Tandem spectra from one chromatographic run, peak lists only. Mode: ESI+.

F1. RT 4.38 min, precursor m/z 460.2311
strong (>30%): 221.0804
medium (5-30%): 137.0585 177.0533 222.0832 401.1546
weak (<5%): 381.1314

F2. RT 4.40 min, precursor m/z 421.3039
strong (>30%): 180.1011 292.2264
medium (5-30%): 120.0801 124.0750 138.0913 166.0847 181.1099 208.0985 246.1298 293.2260 303.1669 323.2089 375.2000 421.3036

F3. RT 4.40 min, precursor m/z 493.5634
strong (>30%): 110.0705 120.0803 136.0750 235.1201 237.1234
medium (5-30%): 166.0590 174.0908 192.1044 195.0876 201.1186 207.1232 212.1181 283.1489 382.1451

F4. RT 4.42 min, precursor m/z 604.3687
strong (>30%): 136.0762 199.1811 215.1391 227.1769
medium (5-30%): 116.0703 120.0834 129.1022 130.0999 180.1026 279.1375 360.2087 378.2030 410.1363 602.2980

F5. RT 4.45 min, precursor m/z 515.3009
strong (>30%): 110.0717 120.0809 129.1027 136.0793 156.0759 159.0968 169.1333 183.1183 185.1300 225.1338 390.2148 391.2114 515.3027
medium (5-30%): 180.1009

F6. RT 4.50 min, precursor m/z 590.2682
strong (>30%): 120.0790 129.0995 159.0885 201.1198 263.1378
medium (5-30%): 166.0877 180.1000 181.0927 186.0893 187.1458 199.1775 215.1309 216.1288 258.1442

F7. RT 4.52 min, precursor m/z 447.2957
strong (>30%): 180.1014
medium (5-30%): 124.0752 137.0597 145.1330 181.1062 250.1434 303.1700 304.1733 321.2009
weak (<5%): 136.0746 288.1400

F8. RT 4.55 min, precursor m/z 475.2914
strong (>30%): 120.0804 229.1536
medium (5-30%): 219.1482 230.1571 247.1428
weak (<5%): 185.1642 307.1276

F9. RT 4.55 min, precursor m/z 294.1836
strong (>30%): 250.1224 265.1447 294.1849
medium (5-30%): 110.0681 136.0603 136.0835 166.0853 187.0982 202.1232 216.1338 217.1389 251.1251 264.1368 266.1519

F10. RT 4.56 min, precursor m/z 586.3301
strong (>30%): 129.1037 136.0759 141.1035 159.0953 180.0996 187.1391 197.1284 201.1275 215.1389 243.1334 271.1385 324.1933 325.1923 342.2032

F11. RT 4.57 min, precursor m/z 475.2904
strong (>30%): 120.0807 229.1547
medium (5-30%): 219.1497 230.1559 247.1440
weak (<5%): 121.0833 307.1284 376.2197

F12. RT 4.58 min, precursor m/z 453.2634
strong (>30%): 110.0705 129.1017 167.0898 180.1033 252.1075
medium (5-30%): 120.0796 178.1363 195.0890 223.1525 224.1107 229.1544 337.1974 365.1933 366.1852

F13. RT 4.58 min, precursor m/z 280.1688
strong (>30%): 236.1068 249.1146 250.1201 251.1296 280.1674
medium (5-30%): 143.0739 235.0988 236.1425 237.1089 248.1073 252.1330
weak (<5%): 234.1270 253.1342 278.1530

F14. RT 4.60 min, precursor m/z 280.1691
strong (>30%): 236.1065 249.1133 250.1196 251.1299 280.1695
medium (5-30%): 234.1240 235.0969 237.1095 248.1042 252.1330 278.1517
weak (<5%): 149.0220 238.1133

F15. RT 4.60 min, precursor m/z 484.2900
strong (>30%): 110.0703 156.0757 206.1173 318.2155 336.2261 438.2960
medium (5-30%): 107.0481 114.0927 180.1019 207.1210 277.1896 319.2066 384.2106 482.2844

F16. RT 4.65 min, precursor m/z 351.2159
strong (>30%): 105.0689 117.0697 119.0849 121.1021 131.0853 133.1015 147.1163 157.0979 159.1144 164.0693 199.1473 241.1932 269.1890 287.1985

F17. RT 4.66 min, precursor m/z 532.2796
strong (>30%): 276.1729 532.2787
medium (5-30%): 116.0723 146.0605 156.0726 169.1294 170.0909 180.1003 229.0777 250.1610 251.1552 277.1753 303.1656 343.1777

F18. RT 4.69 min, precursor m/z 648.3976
strong (>30%): 120.0776 129.1025 159.0872 169.1352 180.1049 185.1651 197.1292 213.1580 227.1010 243.1360 303.1612 314.1665 342.2064 413.2437

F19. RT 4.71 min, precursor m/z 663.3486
strong (>30%): 302.1497
medium (5-30%): 136.0750 171.1488 180.1005 188.0691 199.1415 205.0958 206.1005 233.1270 261.1241 303.1526 465.2093 466.2127
weak (<5%): 362.2057

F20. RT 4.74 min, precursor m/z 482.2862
strong (>30%): 110.0707 156.0759 436.2824 482.2853
medium (5-30%): 95.0574 111.0766 120.0787 180.1051 193.1231 211.1316 437.2791 438.2970 466.2907
weak (<5%): 159.0963

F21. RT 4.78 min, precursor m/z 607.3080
strong (>30%): 180.1005 343.1648 344.1656
medium (5-30%): 120.0816 124.0759 229.1476 263.1397 267.1226 301.0742 316.1192 367.2092 464.2272 483.2372 607.3136

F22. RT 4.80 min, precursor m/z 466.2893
strong (>30%): 110.0713 156.0752 420.2864 466.2895
medium (5-30%): 120.0823 124.0757 157.0789 180.1010 197.1294 215.1027 234.2036 320.1447 448.2668 450.3002

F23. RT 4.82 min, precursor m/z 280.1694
strong (>30%): 236.1056 251.1295 252.1327 280.1684
medium (5-30%): 143.0721 237.1077 250.1222
weak (<5%): 234.1174 238.1176 253.1349

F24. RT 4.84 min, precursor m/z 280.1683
strong (>30%): 236.1066 251.1289 280.1664
medium (5-30%): 143.0735 149.0231 166.0417 180.0190 193.0489 209.0876 222.0296 235.0979 237.1116 250.1199 252.1304

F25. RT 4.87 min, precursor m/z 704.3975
strong (>30%): 185.1277 227.1746 242.1477 263.1379 350.1684
medium (5-30%): 157.0950 185.0909 201.1207 258.1427 264.1431 326.2476 424.2641 425.3095 442.2676

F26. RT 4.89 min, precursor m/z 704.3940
strong (>30%): 242.1475 263.1378 350.1701
medium (5-30%): 129.1004 157.0979 157.1315 180.0994 185.0904 217.1314 258.1410 264.1415 341.1414 351.1769 442.2619

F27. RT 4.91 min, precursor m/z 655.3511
strong (>30%): 133.0859 136.0778 303.1640 655.3470
medium (5-30%): 110.0768 120.0769 211.1426 229.1520 283.1448 299.1498 301.1469 652.3145 652.3434 653.3414

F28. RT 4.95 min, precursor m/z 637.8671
strong (>30%): 199.1800 227.1749 326.2434
medium (5-30%): 136.0755 159.0905 171.1483 175.1190 185.1643 199.1435 200.1837 213.1604 228.1790 256.1429 284.1376

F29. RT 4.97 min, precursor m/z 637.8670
strong (>30%): 199.1800 227.1747
medium (5-30%): 136.0757 166.0872 171.1501 175.1186 199.1427 213.1577 228.1798 256.1434 284.1394 326.2415 344.1843 590.3059

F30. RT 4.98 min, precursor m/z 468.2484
strong (>30%): 344.1726
medium (5-30%): 110.0708 156.0767 285.1591 343.1654 345.1747 346.1767 466.2910 468.2477
weak (<5%): 286.1616

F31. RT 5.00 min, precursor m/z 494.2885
strong (>30%): 396.3242 398.3389
medium (5-30%): 120.0807 136.0722 180.1002 184.0710 301.1520 376.2038 394.1943 397.3295 399.3393 429.1336
weak (<5%): 216.1483 307.1736

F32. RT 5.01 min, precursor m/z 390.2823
strong (>30%): 104.0697 163.0746 180.1002 313.1057
medium (5-30%): 110.0702 130.0655 131.0838 204.1586 206.0782 219.0816 271.0930 272.0972 281.0830 314.1061

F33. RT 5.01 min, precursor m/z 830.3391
strong (>30%): 180.1003 303.1677
medium (5-30%): 138.0912 181.1048 275.1251 303.2271 304.1693 403.0961 521.2453 528.1798 744.2220
weak (<5%): 301.1575 430.1787 529.1792

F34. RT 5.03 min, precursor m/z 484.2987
strong (>30%): 110.0708 156.0756 484.2986
medium (5-30%): 211.1305 438.2919 439.2933
weak (<5%): 111.0732 112.0874 157.0792 157.1198 193.1208 420.2832 440.3042 466.2846

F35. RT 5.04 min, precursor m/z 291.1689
strong (>30%): 114.0904 234.1267
medium (5-30%): 110.0701 128.0608 129.0663 186.1279 189.1234 204.1396 220.1137 222.1421 246.1257 247.1315 250.1562 265.1443

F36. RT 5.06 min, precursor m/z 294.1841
strong (>30%): 114.0906 234.1266 294.1839
medium (5-30%): 115.0937 186.1257 235.1288 250.1547

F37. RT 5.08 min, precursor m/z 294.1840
strong (>30%): 114.0906 234.1257 294.1833
medium (5-30%): 115.0937 186.1236 235.1318 250.1559
weak (<5%): 129.0682

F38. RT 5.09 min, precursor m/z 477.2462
strong (>30%): 91.0553 107.0877 120.0783 124.0780 136.0771 159.1114 166.0833 171.1204 173.1325 180.1001 229.1152 312.2065 343.1681 357.2222

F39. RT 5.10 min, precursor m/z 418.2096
strong (>30%): 294.1346
medium (5-30%): 120.0794 180.1006 249.1385 255.1392 295.1389 418.2145
weak (<5%): 166.0874 218.1050 235.1180 403.0887

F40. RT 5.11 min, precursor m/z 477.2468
strong (>30%): 110.0698 124.0739 145.0994 147.1145 154.0959 166.0863 180.1016 185.1319 201.1255 303.1710 343.1610 357.2269
medium (5-30%): 181.0986 283.1707

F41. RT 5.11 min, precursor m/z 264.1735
strong (>30%): 172.1111 234.1269 249.1503 264.1737
medium (5-30%): 173.1143 186.1291 187.1333 207.1024 235.1295 248.1439 250.1543
weak (<5%): 115.0532 219.0980 222.1235

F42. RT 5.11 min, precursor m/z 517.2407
strong (>30%): 517.2383
medium (5-30%): 120.0813 121.0595 131.0840 143.0752 150.0945 156.1016 180.1008 237.1275 290.1945 303.1709 328.1909 447.2561 459.2139

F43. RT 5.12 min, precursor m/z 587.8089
strong (>30%): 215.1381 217.1337 229.1522 358.2104
medium (5-30%): 110.0725 120.0788 129.1021 130.0838 180.1013 187.1029 192.1022 201.1237 244.1335 245.1285

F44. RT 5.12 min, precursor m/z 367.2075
strong (>30%): 367.2072
medium (5-30%): 108.0831 122.0588 124.0734 134.0583 148.0737 180.0987 181.1008 192.0774 225.1272 250.0841 251.1320 259.1487 288.1086

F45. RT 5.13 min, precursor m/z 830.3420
strong (>30%): 180.1019 303.1703
medium (5-30%): 124.0755 181.1046 304.1733 391.0906 403.0966 528.1825 529.1825
weak (<5%): 138.0929

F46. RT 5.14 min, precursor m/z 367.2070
strong (>30%): 367.2083
medium (5-30%): 120.0772 124.0754 138.0869 156.0749 164.0689 166.0830 176.0979 180.1007 185.0955 225.0956 260.1302 350.2349 365.2184

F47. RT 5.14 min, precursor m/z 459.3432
strong (>30%): 110.0758 124.0742 180.1006 210.1822 229.1364 255.2095 259.2046 295.2271 459.3446
medium (5-30%): 128.0682 159.1187 187.0302 201.1242 276.1590

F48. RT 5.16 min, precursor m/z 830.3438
strong (>30%): 180.1015 303.1704
medium (5-30%): 124.0755 181.1041 304.1719 403.0959 528.1811 529.1818
weak (<5%): 404.0943

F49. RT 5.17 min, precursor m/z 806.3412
strong (>30%): 180.1023 303.1689 464.2191 465.2250 558.1849 559.1976 589.2997
medium (5-30%): 136.0744 169.1024 215.1347 466.2308 491.2501 547.1979 682.2687

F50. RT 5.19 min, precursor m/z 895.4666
strong (>30%): 187.1073
medium (5-30%): 129.1028 136.0749 181.0961 188.1126 209.0890 216.0957 244.0922 298.1365 303.1689 316.1385 357.1798 429.2071 624.3270

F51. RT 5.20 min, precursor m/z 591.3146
strong (>30%): 116.0710 140.1093 180.0992 187.1107 229.1542 240.1348 261.1446 301.1536 311.1409 373.1230 452.2303 464.2276
medium (5-30%): 159.1077 217.0882

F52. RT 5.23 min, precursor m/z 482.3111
strong (>30%): 110.0698 112.0861 156.0753 180.1049 359.1573 360.1620 384.3407 480.3076
medium (5-30%): 95.0596 120.0787 136.0878 154.0957 166.0849 343.1601

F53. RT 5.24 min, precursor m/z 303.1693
strong (>30%): 121.0902 145.1057 162.0927 180.1003
medium (5-30%): 106.0675 117.0645 120.0830 124.0753 148.1019 178.0624 195.0910 196.0921 207.0855 258.1559

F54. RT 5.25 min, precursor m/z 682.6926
strong (>30%): 120.0809 129.1040 180.1018 185.1642
medium (5-30%): 166.0857 171.1113 197.1279 213.1618 237.1195 242.1496 253.1553 260.0841 269.0852 270.1820

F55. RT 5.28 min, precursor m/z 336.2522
strong (>30%): 292.2257 336.2521
medium (5-30%): 110.0636 120.0789 125.0853 126.0883 163.1354 236.1573 246.2185 257.1298 274.2150 286.1230 293.2305 334.2353

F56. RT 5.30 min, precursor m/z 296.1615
strong (>30%): 110.0595 124.0745 125.0821 136.0748 164.0696 211.1209 285.1566
medium (5-30%): 96.0802 180.0991 212.1281 225.1375 269.1275 271.1439 283.1424

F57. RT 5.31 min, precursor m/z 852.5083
strong (>30%): 852.5084
weak (<5%): 180.1001 201.1231 303.1681 343.1626 344.1582 433.2487 464.2118 466.2316 499.1255 555.2705 563.1830 591.3164 592.3235

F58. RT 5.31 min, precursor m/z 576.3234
strong (>30%): 143.1156 147.1111 166.0850 171.1128 180.1030 201.1235 215.1369 226.1192 229.1169 300.1516 301.1456 303.1721 343.1657 344.1620

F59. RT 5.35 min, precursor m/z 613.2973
strong (>30%): 365.1460 366.1497 490.2281 613.2993
medium (5-30%): 129.0982 180.0987 245.1129 303.1672 313.1505 321.1509 325.1506 343.1662 455.2659 491.2373

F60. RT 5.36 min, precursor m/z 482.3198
strong (>30%): 154.0971 276.1723 482.3233
medium (5-30%): 136.0839 180.1037 185.1198 192.1050 211.1312 277.1657 354.1763 423.2827 440.3131 464.3127 480.3091

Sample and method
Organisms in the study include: Homo sapiens, Rattus norvegicus
Acquired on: maXis
Preparation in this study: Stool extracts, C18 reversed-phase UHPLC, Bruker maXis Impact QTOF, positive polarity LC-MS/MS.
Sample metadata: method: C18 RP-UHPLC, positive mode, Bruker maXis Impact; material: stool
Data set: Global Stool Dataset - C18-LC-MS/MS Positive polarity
